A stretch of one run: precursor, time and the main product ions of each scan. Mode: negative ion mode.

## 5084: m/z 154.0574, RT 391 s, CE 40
```
- 73.3472 (16%)
- 95.7078 (14%)
- 105.0507 (53%)
- 154.0575 (100%)
```

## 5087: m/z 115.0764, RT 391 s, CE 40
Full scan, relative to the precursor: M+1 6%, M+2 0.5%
```
- 99.9257 (100%)
```

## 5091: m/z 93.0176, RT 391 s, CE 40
```
- 65.0395 (35%)
- 73.0114 (53%)
- 74.9907 (100%)
- 76.9876 (58%)
```

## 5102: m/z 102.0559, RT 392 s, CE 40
```
- 73.0294 (61%)
- 102.0561 (100%)
```

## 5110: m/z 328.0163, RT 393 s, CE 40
```
- 61.3155 (1%)
- 63.8754 (1%)
- 84.6023 (1%)
- 91.2589 (1%)
- 99.9256 (4%)
- 116.9285 (100%)
- 120.4702 (1%)
- 130.6161 (1%)
- 149.5525 (1%)
- 230.6239 (1%)
```

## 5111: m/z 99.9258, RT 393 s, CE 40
```
- 58.0297 (7%)
- 72.9931 (1%)
- 86.0021 (1%)
- 99.9258 (100%)
```

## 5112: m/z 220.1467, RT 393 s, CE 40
```
- 55.0364 (2%)
- 55.0390 (1%)
- 55.0444 (1%)
- 55.0471 (1%)
- 79.0910 (1%)
- 80.9746 (9%)
- 118.9263 (1%)
- 134.0694 (1%)
- 148.0533 (5%)
- 202.8512 (2%)
- 205.1236 (30%)
- 220.1473 (100%)
```

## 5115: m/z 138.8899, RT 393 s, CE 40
```
- 78.9589 (3%)
- 94.9896 (3%)
- 101.9233 (4%)
- 101.9302 (2%)
- 109.0249 (15%)
- 115.9208 (7%)
- 138.8893 (100%)
```

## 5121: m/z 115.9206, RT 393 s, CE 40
```
- 99.9257 (100%)
- 115.9206 (33%)
```

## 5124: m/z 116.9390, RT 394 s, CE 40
```
- 99.9257 (100%)
```

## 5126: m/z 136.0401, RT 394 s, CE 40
```
- 99.9257 (83%)
- 100.9258 (71%)
- 101.9238 (10%)
- 109.9419 (100%)
```

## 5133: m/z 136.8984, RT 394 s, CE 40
```
- 99.9257 (100%)
```

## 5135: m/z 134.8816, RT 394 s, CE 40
```
- 75.0085 (17%)
- 99.9256 (100%)
```

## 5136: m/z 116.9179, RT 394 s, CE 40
```
- 99.9257 (100%)
```

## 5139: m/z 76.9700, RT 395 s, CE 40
```
- 59.9670 (2%)
- 59.9850 (2%)
- 76.9699 (100%)
```

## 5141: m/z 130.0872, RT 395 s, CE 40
```
- 57.0341 (4%)
- 68.0220 (4%)
- 130.0873 (100%)
```

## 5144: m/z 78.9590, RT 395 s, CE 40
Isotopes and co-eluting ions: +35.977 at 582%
```
- 78.9188 (10%)
- 78.9590 (100%)
```

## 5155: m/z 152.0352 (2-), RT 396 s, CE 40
```
- 51.4602 (1%)
- 77.7375 (1%)
- 78.9589 (20%)
- 80.9649 (4%)
- 86.5520 (2%)
- 90.9229 (2%)
- 92.0219 (2%)
- 96.9696 (3%)
- 112.4347 (1%)
- 122.0373 (28%)
- 129.3064 (1%)
- 130.1846 (2%)
- 137.0196 (6%)
- 152.0351 (100%)
- 164.1062 (2%)
- 179.5785 (2%)
- 221.3501 (1%)
- 282.3740 (2%)
```

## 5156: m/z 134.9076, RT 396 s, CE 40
```
- 99.9256 (100%)
```

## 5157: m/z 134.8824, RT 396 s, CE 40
```
- 99.9257 (100%)
```

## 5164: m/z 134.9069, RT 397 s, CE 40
```
- 75.0084 (16%)
- 99.9258 (100%)
```

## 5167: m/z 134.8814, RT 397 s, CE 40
```
- 75.0084 (18%)
- 99.9257 (100%)
```

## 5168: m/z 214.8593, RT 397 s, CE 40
```
- 99.9261 (3%)
- 114.9340 (41%)
- 116.9285 (40%)
- 129.0667 (2%)
- 153.1280 (3%)
- 191.8097 (2%)
- 197.8358 (3%)
- 197.8568 (100%)
- 214.8594 (74%)
```

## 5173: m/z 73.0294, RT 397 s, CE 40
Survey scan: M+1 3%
```
- 62.0891 (1%)
- 62.9633 (1%)
- 73.0294 (100%)
```

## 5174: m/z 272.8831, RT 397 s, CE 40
```
- 61.9882 (3%)
- 78.9589 (2%)
- 99.9256 (3%)
- 116.9284 (100%)
- 231.2170 (1%)
- 236.8619 (2%)
- 254.8725 (3%)
- 272.8831 (26%)
```

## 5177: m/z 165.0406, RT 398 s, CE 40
```
- 74.9905 (6%)
- 75.0087 (14%)
- 78.9585 (2%)
- 79.9573 (100%)
- 80.9651 (6%)
- 85.0295 (2%)
- 91.0220 (3%)
- 93.0011 (3%)
- 93.0341 (3%)
- 121.0294 (72%)
- 129.0194 (3%)
- 137.0245 (2%)
- 147.8926 (6%)
- 149.0094 (74%)
- 150.0323 (2%)
- 165.0405 (27%)
```

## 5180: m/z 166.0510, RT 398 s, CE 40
```
- 68.9958 (2%)
- 79.9573 (58%)
- 80.9651 (4%)
- 166.0542 (100%)
```

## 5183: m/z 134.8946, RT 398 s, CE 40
```
- 99.9257 (4%)
- 134.8946 (100%)
```

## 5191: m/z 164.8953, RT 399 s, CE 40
```
- 59.0137 (3%)
- 74.9907 (7%)
- 75.0087 (12%)
- 77.0395 (2%)
- 79.9572 (2%)
- 91.0218 (4%)
- 93.0010 (3%)
- 93.0344 (2%)
- 99.0086 (1%)
- 121.0294 (77%)
- 129.0198 (3%)
- 137.0242 (1%)
- 147.8922 (6%)
- 149.0094 (91%)
- 150.0323 (3%)
- 164.8954 (100%)
```

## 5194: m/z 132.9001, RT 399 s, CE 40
```
- 97.9311 (4%)
- 132.9001 (100%)
```

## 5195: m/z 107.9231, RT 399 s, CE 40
```
- 66.0348 (2%)
- 99.9257 (100%)
- 100.9258 (8%)
```

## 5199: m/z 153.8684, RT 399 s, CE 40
```
- 78.9589 (4%)
- 88.8694 (2%)
- 105.0509 (12%)
- 106.0753 (2%)
- 110.0613 (2%)
- 124.8948 (2%)
- 153.8686 (100%)
```

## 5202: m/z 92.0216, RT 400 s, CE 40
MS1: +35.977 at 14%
```
- 59.9672 (8%)
- 60.9666 (7%)
- 74.9907 (25%)
- 75.9901 (100%)
- 75.9943 (17%)
- 83.1000 (3%)
- 92.0207 (16%)
```

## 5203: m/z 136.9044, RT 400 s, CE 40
```
- 99.9257 (100%)
```

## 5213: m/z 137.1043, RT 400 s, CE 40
```
- 99.9257 (100%)
- 108.0214 (19%)
```

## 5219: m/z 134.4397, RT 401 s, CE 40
```
- 99.9256 (100%)
```

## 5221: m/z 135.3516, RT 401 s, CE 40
```
- 72.0524 (15%)
- 75.0088 (36%)
- 99.9259 (100%)
- 100.9258 (26%)
- 109.9421 (24%)
```

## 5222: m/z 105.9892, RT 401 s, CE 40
```
- 51.9602 (3%)
- 59.9963 (78%)
- 64.0193 (4%)
- 65.0144 (5%)
- 69.9928 (4%)
- 78.9590 (100%)
- 86.8935 (3%)
- 105.9894 (13%)
```

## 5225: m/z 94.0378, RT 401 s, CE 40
```
- 66.0349 (6%)
- 74.0109 (1%)
- 75.9901 (1%)
- 76.9700 (100%)
- 94.0379 (67%)
```

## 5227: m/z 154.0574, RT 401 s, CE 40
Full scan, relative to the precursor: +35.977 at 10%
```
- 61.9243 (17%)
- 78.9590 (24%)
- 105.0505 (46%)
- 154.0581 (100%)
```

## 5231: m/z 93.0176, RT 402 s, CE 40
```
- 65.0395 (30%)
- 73.0114 (52%)
- 74.9907 (100%)
- 76.9875 (52%)
```

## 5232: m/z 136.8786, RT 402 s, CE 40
```
- 99.9257 (100%)
```

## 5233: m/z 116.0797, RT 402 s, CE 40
```
- 99.9257 (100%)
- 116.0799 (2%)
```

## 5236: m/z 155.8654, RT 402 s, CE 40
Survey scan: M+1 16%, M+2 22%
```
- 64.9860 (2%)
- 68.0019 (2%)
- 78.9591 (2%)
- 92.0506 (2%)
- 155.8656 (100%)
```

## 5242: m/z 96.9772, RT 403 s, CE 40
```
- 60.9929 (52%)
- 78.9590 (100%)
- 78.9668 (89%)
- 96.9773 (22%)
```

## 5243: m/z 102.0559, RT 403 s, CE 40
```
- 58.9472 (4%)
- 59.9787 (4%)
- 73.0295 (52%)
- 102.0559 (100%)
```

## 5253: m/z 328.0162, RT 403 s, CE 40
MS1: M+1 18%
```
- 99.9255 (4%)
- 116.9285 (100%)
- 166.0541 (2%)
- 232.0201 (3%)
```

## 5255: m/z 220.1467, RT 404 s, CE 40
```
- 55.0388 (1%)
- 68.9036 (1%)
- 80.9744 (2%)
- 134.0686 (2%)
- 148.0530 (6%)
- 202.8509 (2%)
- 205.1234 (26%)
- 220.1469 (100%)
```

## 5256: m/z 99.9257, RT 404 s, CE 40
```
- 54.0564 (2%)
- 58.0296 (6%)
- 96.1245 (2%)
- 99.9258 (100%)
```

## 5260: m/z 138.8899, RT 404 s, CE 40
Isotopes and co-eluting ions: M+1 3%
```
- 78.9583 (1%)
- 94.9897 (1%)
- 101.9239 (5%)
- 109.0248 (5%)
- 138.8892 (100%)
```

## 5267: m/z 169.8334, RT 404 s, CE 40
```
- 106.0661 (2%)
- 126.1011 (3%)
- 132.8677 (35%)
- 134.8653 (100%)
- 169.8341 (18%)
```

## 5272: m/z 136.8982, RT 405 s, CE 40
```
- 99.9258 (100%)
```

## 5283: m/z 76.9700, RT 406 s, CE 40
```
- 59.9672 (2%)
- 59.9852 (1%)
- 76.9700 (100%)
```

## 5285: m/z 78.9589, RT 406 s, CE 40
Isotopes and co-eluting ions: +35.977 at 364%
```
- 78.9188 (9%)
- 78.9590 (100%)
```

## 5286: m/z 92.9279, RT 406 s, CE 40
```
- 65.0395 (32%)
- 73.0115 (49%)
- 74.9907 (100%)
- 76.9875 (59%)
- 92.9277 (23%)
```

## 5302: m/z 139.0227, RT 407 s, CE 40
```
- 78.9584 (18%)
- 94.9897 (8%)
- 101.9239 (45%)
- 109.0249 (35%)
- 139.0236 (100%)
```

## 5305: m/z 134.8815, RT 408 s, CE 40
```
- 75.0086 (14%)
- 99.9256 (100%)
```

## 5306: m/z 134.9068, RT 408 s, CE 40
```
- 99.9256 (100%)
```

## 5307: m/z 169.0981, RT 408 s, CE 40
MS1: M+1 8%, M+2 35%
```
- 52.0190 (2%)
- 57.0343 (2%)
- 66.0349 (2%)
- 81.9532 (5%)
- 82.0241 (2%)
- 94.0903 (2%)
- 97.0657 (2%)
- 125.0970 (52%)
- 132.8677 (34%)
- 134.8653 (100%)
- 146.0545 (2%)
- 169.0988 (59%)
```

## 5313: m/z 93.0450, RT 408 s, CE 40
```
- 65.0395 (34%)
- 73.0114 (72%)
- 74.9907 (100%)
- 76.9875 (77%)
- 76.9950 (13%)
```

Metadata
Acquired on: Thermo Q Exactive HF-X Orbitrap
Run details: run type: pooled QC; method: data-dependent MS/MS, negative mode; material: Brain; chromatography: HILIC; SeQuant ZIC- pHILIC (150 x 2.1mm,5um)
Data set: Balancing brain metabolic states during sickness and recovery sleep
